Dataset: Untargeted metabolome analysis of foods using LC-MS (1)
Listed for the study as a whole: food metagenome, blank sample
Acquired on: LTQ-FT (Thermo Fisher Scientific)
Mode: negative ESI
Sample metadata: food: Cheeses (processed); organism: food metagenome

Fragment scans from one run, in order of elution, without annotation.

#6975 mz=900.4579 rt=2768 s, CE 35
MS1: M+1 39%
strong (>30%): 882.458
medium (5-30%): 657.404 643.482 865.431 883.500 858.526 626.503
weak (<5%): 450.357 729.445 660.476 754.523 735.397 693.422 838.522 546.510 544.434 840.416 771.364

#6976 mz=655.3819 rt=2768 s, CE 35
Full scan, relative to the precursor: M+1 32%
strong (>30%): 611.423 358.213
medium (5-30%): 464.499 457.405 314.301 261.257 367.433 214.247
weak (<5%): 556.439 507.467 195.129 512.364 637.570 217.150 489.407 193.129 252.287 612.466 584.474 446.513 593.304 514.529

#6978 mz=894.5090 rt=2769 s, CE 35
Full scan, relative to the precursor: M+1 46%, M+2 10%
strong (>30%): 555.483 408.342 779.508
medium (5-30%): 390.366 294.223 651.508 850.672 607.396
weak (<5%): 357.319 365.364 696.537 537.476 669.203 276.270 441.532 280.292 650.893 652.547 844.363 871.965 876.535 409.501

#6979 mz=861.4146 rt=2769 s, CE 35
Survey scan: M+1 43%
strong (>30%): 843.400 431.274
medium (5-30%): 693.429 557.397 546.402 786.523 528.298 799.592
weak (<5%): 742.514 816.385 675.459 429.297 825.504 374.240 449.266 527.375 411.207 817.693 484.400 585.468 314.333

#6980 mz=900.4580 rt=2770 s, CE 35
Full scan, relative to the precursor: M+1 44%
strong (>30%): 882.467
medium (5-30%): 657.478 643.453 626.360 883.422 865.514 858.484 729.464
weak (<5%): 660.465 450.440 754.291 771.536 735.407 693.454 864.566 544.390 838.523 546.549 840.552 855.436

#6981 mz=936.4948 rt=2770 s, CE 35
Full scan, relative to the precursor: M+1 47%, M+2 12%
strong (>30%): 919.503 918.547
medium (5-30%): 790.500 791.502 773.505 920.580 693.553 774.497 894.528 895.495 694.586 901.503
weak (<5%): 807.584 902.562 808.599 900.726 877.552 772.741 771.502 876.630 730.351 729.478

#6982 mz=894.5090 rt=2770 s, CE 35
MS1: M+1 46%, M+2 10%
strong (>30%): 555.412 408.362 779.473 294.227
medium (5-30%): 556.507 390.417 409.359 780.489 651.328 850.534 391.441 652.453 295.275 696.442
weak (<5%): 669.392 538.510 537.457 851.593 607.518 697.402 276.283 365.373

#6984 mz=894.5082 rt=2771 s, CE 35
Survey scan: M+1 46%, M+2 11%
strong (>30%): 555.415 408.398 294.186
medium (5-30%): 779.395 390.328 651.168 696.526 537.479 850.561 669.524
weak (<5%): 607.543 357.432 365.259 276.192 844.547 510.473 735.469 652.601 845.319 876.340 409.403 441.343

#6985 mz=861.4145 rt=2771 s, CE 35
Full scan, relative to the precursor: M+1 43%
strong (>30%): 843.378 431.354
medium (5-30%): 693.450 546.404 557.395 786.480 799.493 528.311 742.506
weak (<5%): 675.522 429.356 527.470 332.177 825.410 449.322 374.281 539.325 411.323 816.552

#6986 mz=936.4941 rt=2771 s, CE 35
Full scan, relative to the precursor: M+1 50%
strong (>30%): 918.491
medium (5-30%): 790.459 773.574 693.475 919.565 894.598
weak (<5%): 901.522 900.574 807.492 876.473 729.568 771.467 625.409 804.278

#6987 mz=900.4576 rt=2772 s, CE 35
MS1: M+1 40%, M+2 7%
strong (>30%): 882.494
medium (5-30%): 657.454 643.422 865.450 858.471 626.561 883.490
weak (<5%): 729.518 450.387 660.480 735.515 864.467 840.554 754.488 546.484 838.494 693.328 771.572 544.395 855.545

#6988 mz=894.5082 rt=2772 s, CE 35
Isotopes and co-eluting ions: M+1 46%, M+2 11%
strong (>30%): 408.310 555.436 779.427 294.239 556.496
medium (5-30%): 390.304 409.298 780.457 651.353 850.534 652.482 391.332
weak (<5%): 537.399 669.400 295.253 696.427 538.442 357.253 851.630 607.396 276.239 441.393

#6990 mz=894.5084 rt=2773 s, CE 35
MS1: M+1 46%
strong (>30%): 555.409 408.364 779.367
medium (5-30%): 294.229 390.303 651.330 850.595 696.369 537.352
weak (<5%): 669.526 607.518 276.180 357.313 441.364 652.639 409.390 391.413 876.267 538.461

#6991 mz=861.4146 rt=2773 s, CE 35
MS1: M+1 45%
strong (>30%): 843.477 431.336
medium (5-30%): 693.392 546.388 557.351 786.459 742.439
weak (<5%): 528.359 799.535 429.383 527.601 675.431 825.403 449.336 374.288 314.220 387.360 332.260 768.350

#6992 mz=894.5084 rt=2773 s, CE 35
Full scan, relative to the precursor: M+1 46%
strong (>30%): 555.416 408.327 779.452
medium (5-30%): 556.399 294.217 390.351 409.338 780.494 651.361 391.348 850.535 696.419
weak (<5%): 652.485 669.523 537.354 295.321 538.533 276.338 851.596 357.395 607.522 876.359

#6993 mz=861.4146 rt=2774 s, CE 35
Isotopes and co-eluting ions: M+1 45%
strong (>30%): 843.416 431.280 844.437
medium (5-30%): 693.436 546.354 557.401 786.459 432.358 528.427
weak (<5%): 742.498 694.527 787.397 547.453 799.512 558.426 429.236 675.448 527.457 800.563 332.309 743.516 374.193

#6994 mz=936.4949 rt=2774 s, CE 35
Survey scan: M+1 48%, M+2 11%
strong (>30%): 918.527
medium (5-30%): 790.554 773.449 919.589 693.588 894.529 807.468
weak (<5%): 901.477 876.506 900.431 729.491 771.531

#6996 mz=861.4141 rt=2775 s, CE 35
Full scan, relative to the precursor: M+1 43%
strong (>30%): 843.444 844.506 431.274
medium (5-30%): 693.417 546.384 694.419 432.284 557.410 786.454 528.437
weak (<5%): 742.423 547.396 799.497 429.177 527.385 787.524 558.487 332.289 529.426 800.559 825.447 676.471

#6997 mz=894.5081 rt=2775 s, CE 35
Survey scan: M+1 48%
strong (>30%): 556.405 409.298 408.332 555.404 780.444 294.176
medium (5-30%): 557.499 410.308 295.177 390.339 781.461 391.333 652.364 851.536 852.512 653.329 779.333 697.471
weak (<5%): 608.537 671.509 538.721 651.149

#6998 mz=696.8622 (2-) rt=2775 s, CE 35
strong (>30%): 688.148
medium (5-30%): 482.386 679.327 676.151 666.951 893.497 680.098 875.470 667.566
weak (<5%): 510.688 894.542 519.420 616.455 876.515 631.550 609.692 483.466 622.701 617.536 849.555 354.421 1021.584

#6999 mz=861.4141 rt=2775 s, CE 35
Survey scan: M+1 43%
strong (>30%): 844.440
medium (5-30%): 845.439 432.315 431.327 694.433 547.359 787.429 546.386
weak (<5%): 558.455 693.408 557.464 529.350 743.552 800.451 528.376 695.460 433.351 429.320 788.432 430.523 826.426 332.244

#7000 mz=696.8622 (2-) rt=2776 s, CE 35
strong (>30%): 688.173
medium (5-30%): 482.383 679.346 689.048 676.164 893.534 680.139 666.809 667.565 875.442
weak (<5%): 483.358 519.565 894.523 876.533 609.729 631.622 510.732 616.369 668.185 617.468 632.615 677.023

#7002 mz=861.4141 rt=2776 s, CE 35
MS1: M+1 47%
strong (>30%): 843.420 431.270 844.435
medium (5-30%): 693.422 546.382 557.357 432.385 528.402 786.445 694.461 742.477 547.434
weak (<5%): 799.473 787.411 429.377 558.371 332.269 411.390 374.257 800.562 527.389 675.472

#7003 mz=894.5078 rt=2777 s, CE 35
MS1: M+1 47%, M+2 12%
strong (>30%): 556.443 408.393 409.351 555.395 780.450
medium (5-30%): 294.235 295.264 391.334 390.353 557.434 781.489 652.380 410.311 779.590 851.599 651.578 670.589
weak (<5%): 697.459 538.542 608.508 669.661 653.405

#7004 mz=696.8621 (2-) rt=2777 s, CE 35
strong (>30%): 688.141
medium (5-30%): 667.154 482.374 679.404 893.477 676.021 680.088 875.515 519.600
weak (<5%): 616.555 876.492 676.654 894.536 483.389 609.765 510.374 631.500 622.669 632.453 1021.490 510.994 567.371

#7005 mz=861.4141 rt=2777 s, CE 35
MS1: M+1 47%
strong (>30%): 844.430
medium (5-30%): 845.427 432.296 431.251 694.445 547.364 787.472 546.450 558.356
weak (<5%): 693.422 743.507 529.329 557.372 695.402 800.489 528.375 433.377 676.538 744.554 826.454 548.369 788.440

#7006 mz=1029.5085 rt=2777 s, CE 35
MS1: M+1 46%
strong (>30%): 661.400 1011.498
medium (5-30%): 772.409 820.491
weak (<5%): 725.549 790.500 625.449 864.551 643.363 564.327 357.209 468.381 510.461 673.296 481.370

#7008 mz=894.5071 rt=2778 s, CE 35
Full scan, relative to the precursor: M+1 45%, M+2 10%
strong (>30%): 556.388 408.370 409.334 555.465 780.481 294.207
medium (5-30%): 557.412 391.332 390.337 295.225 781.401 652.338 410.289 779.480 851.598 670.547 852.543 651.340
weak (<5%): 392.384 538.458 697.571 653.479

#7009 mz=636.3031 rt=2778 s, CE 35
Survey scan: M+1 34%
strong (>30%): 374.196 392.334
medium (5-30%): 618.395 330.274
weak (<5%): 227.179 471.216 208.121 209.154 617.540 489.384 263.244 313.215

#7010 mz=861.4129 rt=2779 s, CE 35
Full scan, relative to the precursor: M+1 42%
strong (>30%): 844.451
medium (5-30%): 845.404 432.313 431.270 694.488 547.366 787.478 546.369 558.364 743.441
weak (<5%): 693.454 557.346 695.383 529.370 800.533 528.356 430.455 433.267 676.477 826.532 788.601 429.438

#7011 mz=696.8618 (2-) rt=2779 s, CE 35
strong (>30%): 688.103
medium (5-30%): 679.629 482.369 667.238 676.167 893.529 875.462
weak (<5%): 876.456 616.415 519.373 609.719 894.648 483.407 631.588 617.381 510.312 622.742 595.581 849.651 632.719 666.154 520.033

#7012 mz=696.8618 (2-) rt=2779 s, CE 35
strong (>30%): 687.983 688.674
medium (5-30%): 482.371 667.232 679.401 676.171 680.170 893.491 519.544 483.450 875.482 894.435 609.742 876.521 510.597
weak (<5%): 616.431 677.084 631.533 668.146 622.468 617.451 678.402

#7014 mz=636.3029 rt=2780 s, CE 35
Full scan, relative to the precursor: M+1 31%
strong (>30%): 374.280 392.242
medium (5-30%): 618.479 330.263
weak (<5%): 227.162 209.121 208.111 471.224 489.406 226.092 313.191 617.368

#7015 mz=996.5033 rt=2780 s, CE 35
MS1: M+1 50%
strong (>30%): 865.506 821.479 978.501
medium (5-30%): 369.318 625.463 349.335 626.513 720.562 754.484 934.522 738.634 977.647 663.474
weak (<5%): 961.526 806.555 694.509 702.403 513.326 512.516 645.351 979.516 467.363

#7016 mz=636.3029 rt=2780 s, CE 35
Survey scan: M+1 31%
strong (>30%): 374.280 392.291
medium (5-30%): 375.260 393.297 618.355
weak (<5%): 227.156 330.275 209.117 619.414 208.156 471.228 263.245 226.160 210.081 313.246 489.358

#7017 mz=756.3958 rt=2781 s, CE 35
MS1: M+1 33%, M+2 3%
strong (>30%): 738.439 627.432
medium (5-30%): 530.417 581.409 486.388 625.506
weak (<5%): 720.544 468.208 694.383 739.454 510.355 595.432 357.313 609.445 712.318 399.407 452.212 543.351 414.469

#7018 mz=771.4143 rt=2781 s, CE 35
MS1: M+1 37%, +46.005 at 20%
strong (>30%): 643.444 626.410 754.526
medium (5-30%): 546.552 753.473 436.364 729.526 752.472 564.466 340.330
weak (<5%): 584.421 419.337 268.216 706.287 529.379 602.547 433.325 599.409 320.228 461.354 609.331 706.958

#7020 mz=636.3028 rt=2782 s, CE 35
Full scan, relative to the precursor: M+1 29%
strong (>30%): 374.307 392.273
medium (5-30%): 618.338 330.268
weak (<5%): 227.172 209.196 208.169 471.160 226.259 263.113 600.473

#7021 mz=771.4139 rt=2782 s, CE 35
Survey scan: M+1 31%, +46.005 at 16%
strong (>30%): 643.437 626.419 754.474
medium (5-30%): 546.531 753.445 752.423 436.368 729.550 340.232 564.457
weak (<5%): 419.366 602.523 584.478 455.358 268.221 339.276 529.389 418.465 705.942 417.328 502.396 582.353

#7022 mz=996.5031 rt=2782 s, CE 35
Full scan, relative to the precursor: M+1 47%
strong (>30%): 865.443 978.608 369.320 821.445
medium (5-30%): 349.298 625.436 720.562 626.404 738.513 934.607 694.422 754.508
weak (<5%): 663.425 977.573 961.628 806.576 512.516 952.621 513.432 833.573 645.403 482.491

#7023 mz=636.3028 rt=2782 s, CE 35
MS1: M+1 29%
strong (>30%): 374.268 392.269
medium (5-30%): 375.280 393.354 618.401
weak (<5%): 227.130 330.276 209.083 208.093 471.183 619.358 489.360 263.292 210.018 313.271

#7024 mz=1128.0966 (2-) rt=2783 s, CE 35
strong (>30%): 1098.627 686.427 1041.630 1110.615
medium (5-30%): 765.655 1023.639 936.567 1971.277 1984.583 735.784 1072.089 1986.437 532.168 573.432
weak (<5%): 678.594 522.443 799.593 1083.807 1895.194 447.000 677.444 1940.711

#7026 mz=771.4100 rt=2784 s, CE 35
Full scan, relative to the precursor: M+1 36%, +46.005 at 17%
strong (>30%): 643.440 626.446 754.437
medium (5-30%): 546.444 753.471 436.350 752.458 729.455 564.416 625.742 419.403 340.343
weak (<5%): 602.455 461.357 529.486 584.557 339.358 268.197 455.369 657.610 599.314 417.337

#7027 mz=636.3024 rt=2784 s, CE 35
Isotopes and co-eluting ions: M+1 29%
strong (>30%): 374.245 392.264
medium (5-30%): 375.230 393.270 618.343 227.110
weak (<5%): 330.345 209.117 471.218 619.325 208.138 489.371 210.113 263.254 313.304

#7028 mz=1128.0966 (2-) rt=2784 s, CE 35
strong (>30%): 1098.727 1933.044 1041.752
medium (5-30%): 1023.538 1110.719 1996.374 1084.052 895.486 686.508 1106.810 735.973 1061.024 642.495 913.987 851.683 799.966 407.366 1955.899 528.752 1971.346 765.863
weak (<5%): 721.493

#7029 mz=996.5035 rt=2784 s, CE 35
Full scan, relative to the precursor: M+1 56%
strong (>30%): 865.492 978.484 821.503 369.309
medium (5-30%): 349.264 625.415 720.429 934.569 626.423 738.468 961.538
weak (<5%): 694.556 754.468 806.364 663.405 645.564 513.368 850.357 482.463 833.469 512.405 608.406

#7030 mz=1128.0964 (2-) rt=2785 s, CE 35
strong (>30%): 1098.729 1110.534 1041.800 362.025 686.637 1214.840
medium (5-30%): 799.848 1961.896 867.675 1994.523 1078.889 461.455 1179.736 1047.003 802.025 782.530 998.956 1991.411 1943.803 1058.639 1915.614 511.274

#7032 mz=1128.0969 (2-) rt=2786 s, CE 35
strong (>30%): 1098.586
medium (5-30%): 1041.461 686.583 1109.759 1083.505 668.630 1111.389 1023.657 1962.009 799.277 1110.604 671.477 1084.621 1106.641
weak (<5%): 1066.201 1081.625 1105.762 765.528 867.564 996.682 634.939 1022.613

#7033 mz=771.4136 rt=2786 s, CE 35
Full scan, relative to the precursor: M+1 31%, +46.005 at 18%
strong (>30%): 643.417 644.459 754.492 626.376 546.454
medium (5-30%): 436.374 627.470 755.507 753.610 547.493 564.354 729.465 437.459 730.474 419.330 565.373
weak (<5%): 584.405 339.345 529.500 609.468 461.413 268.215

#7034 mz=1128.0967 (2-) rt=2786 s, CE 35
strong (>30%): 1098.690 1041.794 686.432 1109.850
medium (5-30%): 1111.748 895.278 775.623 1023.621 735.500 1013.493 711.702 1105.983 831.398 1066.604 781.531 322.936 1010.542 1979.772 1914.384 1882.593 1973.009 1994.336

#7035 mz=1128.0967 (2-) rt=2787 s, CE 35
strong (>30%): 1098.778 1981.464 1041.630
medium (5-30%): 1099.629 686.652 1042.557 1023.801 799.441 1110.705 897.747 756.592 1104.666 572.459 842.514 1111.587 750.089 884.562 878.729 983.487 537.428 1980.710 1112.574

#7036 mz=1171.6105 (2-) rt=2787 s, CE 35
strong (>30%): 1153.886 1042.537 1155.635
medium (5-30%): 1154.688 1152.982 1043.433 1127.880 797.519 958.562 804.206 975.617 549.326 967.835 1063.205 1857.264 782.451 1063.895 1055.380 1122.599 1144.556 982.602 961.535

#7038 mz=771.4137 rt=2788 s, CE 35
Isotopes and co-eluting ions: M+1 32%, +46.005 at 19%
strong (>30%): 643.446 626.457 754.452 644.441 546.471
medium (5-30%): 436.324 753.445 755.451 627.497 547.541 564.352 729.482 419.435 437.446
weak (<5%): 339.269 730.515 584.459 625.633 565.351 529.454 461.398 268.217

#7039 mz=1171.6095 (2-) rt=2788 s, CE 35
strong (>30%): 1042.557 1976.292 1153.492 1154.514
medium (5-30%): 1063.787 782.583 940.726 795.409 1155.702 928.453 914.662 1043.639 1127.527 1004.575 700.622 927.561 1987.445 383.427 1942.214 1888.252 975.550 1109.527

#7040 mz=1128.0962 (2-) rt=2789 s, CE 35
strong (>30%): 1109.594 1098.624 1041.697 686.517 1105.792
medium (5-30%): 1110.573 765.572 1976.943 1571.578 1955.623 995.626 1912.420 895.491 1092.569 1022.837 981.564 1993.163 999.756 1855.458 1023.489 1966.245 1996.400

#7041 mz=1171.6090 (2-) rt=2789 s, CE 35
strong (>30%): 1042.607 1153.461 1063.720 1107.399
medium (5-30%): 1127.547 1062.926 975.620 1154.318 1081.168 974.675 1003.354 1121.705 927.628 1297.834 1112.626 1267.573 1122.779 1089.272
weak (<5%): 1365.705 383.309 926.192 910.755

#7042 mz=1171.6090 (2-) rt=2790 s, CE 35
strong (>30%): 1154.650 1042.377 1153.658
medium (5-30%): 1043.712 1043.070 1110.581 1107.615 975.706 1063.750 373.391 1007.831 607.857 1140.873 1155.496 1090.609 904.861 999.450 751.697 1112.542 1988.568 642.558 1998.371

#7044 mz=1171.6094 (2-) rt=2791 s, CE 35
strong (>30%): 1153.581 1042.524 1107.340 1154.538
medium (5-30%): 1998.682 1063.552 975.422 1046.573 1022.513 1043.966 928.809 383.336 1074.516 1250.623 1056.968 557.175 829.531 1043.362 1006.737 927.640 1410.640 804.608

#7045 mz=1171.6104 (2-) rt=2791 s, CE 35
strong (>30%): 1152.519 1042.629 1153.599 1063.520 472.516 1106.591 1006.547 1145.365
medium (5-30%): 975.719 1131.193 1005.706 1982.198 1107.641 1143.710 961.461 986.610 1127.714 612.161 1091.709 1154.684 423.484 1156.661

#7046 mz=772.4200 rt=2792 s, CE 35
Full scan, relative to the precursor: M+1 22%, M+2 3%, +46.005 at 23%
strong (>30%): 643.442 754.556 626.436 644.542
medium (5-30%): 546.449 627.490 436.315 753.534 755.576 547.447 729.463 564.380 437.422
weak (<5%): 339.392 419.293 730.600 584.321 565.513 625.433 461.261 609.503 585.519

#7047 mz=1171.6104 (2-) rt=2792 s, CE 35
strong (>30%): 1925.999
medium (5-30%): 1154.634 1043.312 1042.564 1155.654 1040.126
weak (<5%): 1153.792 1249.291 962.638 1157.643 1043.949 1993.123 658.426 928.476 1006.360 863.650 1347.898 1150.712 978.852 869.269 976.279 1107.741

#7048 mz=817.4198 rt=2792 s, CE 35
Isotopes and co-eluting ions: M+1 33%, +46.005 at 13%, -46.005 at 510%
strong (>30%): 752.704
medium (5-30%): 807.669 753.684 699.792 763.634 687.750 661.681 532.599 565.359 764.454 809.522 614.221 743.650 799.335 671.196 693.449 597.560 737.415 808.682 781.640 755.282 662.527

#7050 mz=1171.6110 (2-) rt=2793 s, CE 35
strong (>30%): 1995.619 1153.459
medium (5-30%): 1042.625 975.647 1149.203 1063.862 820.348 1247.710 867.809 959.452 1154.958 1123.407
weak (<5%): 1006.502 933.640 794.443 374.368 1003.152 553.478 1058.624 1093.289 552.671 1154.337
